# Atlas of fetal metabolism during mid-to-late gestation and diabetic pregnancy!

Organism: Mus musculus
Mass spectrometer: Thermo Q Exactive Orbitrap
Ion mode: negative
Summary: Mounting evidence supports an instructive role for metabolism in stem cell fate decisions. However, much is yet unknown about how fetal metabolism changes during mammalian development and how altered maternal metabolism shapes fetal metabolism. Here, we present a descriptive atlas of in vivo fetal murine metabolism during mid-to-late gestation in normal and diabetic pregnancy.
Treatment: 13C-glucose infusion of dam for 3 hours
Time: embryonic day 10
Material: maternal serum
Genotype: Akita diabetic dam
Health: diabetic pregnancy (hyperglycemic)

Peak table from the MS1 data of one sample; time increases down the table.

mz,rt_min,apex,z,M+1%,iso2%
315.8745,10.46,3.1e4,-,-,-
368.0071,10.46,3.0e4,-,-,-
374.8514,10.46,3.0e4,-,-,-
196.9946,10.46,2.9e4,-,-,-
197.9212,10.46,2.8e4,-,-,-
272.9034,10.46,2.5e4,-,-,-
178.9110,10.46,2.4e4,-,-,-
276.8747,10.46,2.4e4,-,-,-
332.8456,10.46,2.2e4,-,-,-
721.8654,10.46,2.2e4,-,-,-
356.8312,10.46,1.7e4,-,-,-
137.0228,10.46,1.5e4,-,-,-
336.8571,10.52,4.3e5,-,-,-
96.9473,10.52,3.0e5,-,-,-
369.0036,10.52,3.0e5,1,13,7
194.8941,10.52,2.8e5,-,-,-
96.9331,10.52,2.6e5,-,-,-
232.8818,10.52,1.9e5,-,-,-
96.9615,10.52,1.8e5,-,-,-
406.0131,10.52,1.8e5,-,-,-
96.9709,10.52,1.1e5,-,-,-
182.9870,10.52,1.0e5,-,-,-
456.8053,10.52,9.8e4,-,-,-
466.9695,10.52,9.2e4,-,-,-
352.8309,10.52,6.7e4,-,-,-
450.7971,10.52,5.4e4,-,-,-
525.9606,10.52,4.6e4,-,-,-
367.0083,10.52,4.2e4,-,-,-
182.9735,10.52,3.4e4,-,-,-
414.8373,10.52,3.3e4,-,-,-
472.7787,10.52,2.9e4,-,-,-
316.8795,10.52,2.5e4,-,-,-
586.9195,10.52,1.9e4,-,-,-
236.1722,10.52,1.2e4,-,-,-
166.0646,10.52,1.2e4,-,-,-
188.0915,10.52,1.1e4,-,-,-
118.9403,10.57,4.4e5,-,-,-
258.9905,10.57,1.6e5,1,10,-
96.9844,10.57,1.4e5,-,-,-
195.0001,10.57,1.3e5,-,-,-
308.0465,10.57,1.3e5,-,-,-
238.8902,10.57,8.7e4,-,-,-
182.8989,10.57,7.4e4,-,-,-
173.0314,10.57,6.4e4,-,-,-
314.8844,10.57,4.1e4,-,-,-
134.9143,10.57,3.9e4,-,-,-
218.9428,10.57,3.5e4,-,-,-
488.9518,10.57,3.4e4,-,-,-
474.9211,10.57,3.2e4,-,-,-
94.9911,10.57,3.0e4,-,-,-
358.8388,10.57,2.4e4,-,-,-
129.0334,10.57,2.2e4,-,-,-
85.0278,10.63,2.7e5,1,12,-
176.0177,10.63,2.1e5,1,13,-
216.9169,10.63,1.7e5,-,-,-
158.9328,10.63,9.5e4,-,-,-
394.9650,10.63,5.6e4,-,-,-
185.0275,10.63,2.6e4,-,-,-
288.9858,10.68,3.1e5,1,20,-
313.0636,10.68,1.1e5,-,-,-
118.9498,10.68,7.5e4,-,-,-
122.9658,10.68,6.3e4,-,-,-
184.9664,10.68,6.2e4,-,-,-
113.0133,10.68,5.1e4,-,-,-
173.0347,10.68,3.8e4,-,-,-
172.9461,10.68,3.3e4,-,-,-
173.0669,10.68,3.0e4,-,-,-
310.9675,10.74,2.7e5,1,22,-
372.9688,10.74,1.9e5,1,22,10
182.9356,10.74,1.1e5,-,-,-
389.0591,10.74,7.0e4,-,-,-
371.9726,10.74,5.5e4,-,-,-
190.9937,10.74,5.0e4,-,-,-
281.2665,10.74,3.3e4,-,-,-
450.9458,10.74,3.0e4,-,-,-
95.0036,10.74,2.8e4,-,-,-
213.0769,10.74,1.9e4,-,-,-
163.0597,10.74,1.3e4,-,-,-
150.9994,10.74,1.2e4,-,-,-
191.0441,10.79,4.6e5,1,21,8
191.0860,10.79,4.1e5,-,-,-
191.0492,10.79,3.6e5,1,18,10
191.0064,10.79,2.1e5,-,-,-
293.9959,10.79,1.1e5,-,-,-
505.0905,10.79,8.7e4,1,25,-
228.9740,10.79,7.9e4,1,19,-
191.0393,10.79,7.2e4,-,-,-
250.9851,10.79,5.0e4,-,-,-
146.0230,10.79,4.3e4,-,-,-
619.9893,10.79,3.7e4,-,-,-
483.1073,10.79,3.2e4,-,-,-
603.0658,10.79,3.0e4,-,-,-
111.0184,10.79,2.9e4,-,-,-
622.9595,10.79,2.8e4,-,-,-
288.9949,10.79,2.6e4,-,-,-
448.9894,10.79,2.3e4,-,-,-
185.1533,10.79,2.2e4,-,-,-
228.2035,10.79,2.1e4,-,-,-
158.0805,10.79,1.8e4,-,-,-
719.0967,10.79,1.8e4,-,-,-
